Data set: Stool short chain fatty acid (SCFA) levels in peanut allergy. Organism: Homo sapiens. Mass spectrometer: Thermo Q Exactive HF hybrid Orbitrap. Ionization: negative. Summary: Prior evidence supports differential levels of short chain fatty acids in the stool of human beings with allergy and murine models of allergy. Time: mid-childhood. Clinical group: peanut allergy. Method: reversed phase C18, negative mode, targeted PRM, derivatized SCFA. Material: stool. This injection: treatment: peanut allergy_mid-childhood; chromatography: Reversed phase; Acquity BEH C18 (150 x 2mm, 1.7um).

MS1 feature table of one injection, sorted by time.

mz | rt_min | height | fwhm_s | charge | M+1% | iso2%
212.0973 | 6.91 | 1.7e6 | 4 | - | - | -
227.0919 | 6.91 | 3.1e5 | 37 | - | - | -
175.9584 | 6.91 | 8.1e4 | 240 | - | - | -
315.0289 | 6.91 | 5.0e4 | 4 | - | - | -
464.1952 | 6.91 | 5.0e4 | 4 | - | - | -
282.0946 | 6.91 | 3.9e4 | 3 | - | - | -
275.0932 | 6.91 | 4.3e4 | 5 | - | - | -
208.1254 | 6.92 | 5.6e4 | 1 | - | - | -
440.1128 | 6.92 | 2.8e5 | 3 | 1 | 16 | -
329.1425 | 6.93 | 5.9e4 | 19 | - | - | -
297.0798 | 6.93 | 5.3e4 | 17 | - | - | -
458.1606 | 6.93 | 4.5e4 | 4 | - | - | -
422.1839 | 6.93 | 3.5e4 | 3 | - | - | -
244.0489 | 6.94 | 8.7e5 | 4 | 1 | 10 | 33
208.0720 | 6.94 | 8.9e6 | 4 | 1 | 10 | 1
164.9262 | 6.94 | 2.6e5 | 66 | - | - | -
209.0694 | 6.94 | 1.0e5 | 4 | - | - | -
254.0777 | 6.94 | 4.4e4 | 4 | - | - | -
276.0597 | 6.94 | 4.3e4 | 3 | - | - | -
228.0953 | 6.95 | 4.6e4 | 33 | - | - | -
271.0681 | 6.96 | 2.7e5 | 4 | 1 | 10 | -
304.9630 | 6.96 | 3.9e4 | 3 | - | - | -
215.8677 | 7.00 | 5.6e4 | 65 | - | - | -
316.0934 | 7.00 | 1.2e5 | 3 | 1 | 17 | -
205.8389 | 7.03 | 6.0e4 | 64 | - | - | -
229.1075 | 7.06 | 6.5e4 | 37 | - | - | -
319.0793 | 7.10 | 4.1e4 | 3 | - | - | -
341.0887 | 7.19 | 1.4e5 | 3 | - | - | -
343.1216 | 7.23 | 5.2e4 | 30 | - | - | -
207.8360 | 7.28 | 6.2e4 | 64 | - | - | -
334.0653 | 7.30 | 4.1e4 | 4 | - | - | -
234.0515 | 7.31 | 5.0e5 | 4 | 1 | 11 | -
295.0795 | 7.31 | 3.7e4 | 34 | - | - | -
266.0779 | 7.31 | 1.6e6 | 4 | 1 | 12 | 1
329.0736 | 7.31 | 2.3e5 | 4 | 1 | 12 | -
302.0546 | 7.31 | 1.5e5 | 4 | 1 | 13 | 32
329.1425 | 7.33 | 1.1e5 | 14 | 1 | 22 | -
260.0439 | 7.34 | 4.9e5 | 3 | 1 | 8 | -
306.0493 | 7.34 | 2.9e5 | 3 | 1 | 10 | -
296.0205 | 7.34 | 5.9e4 | 2 | - | - | -
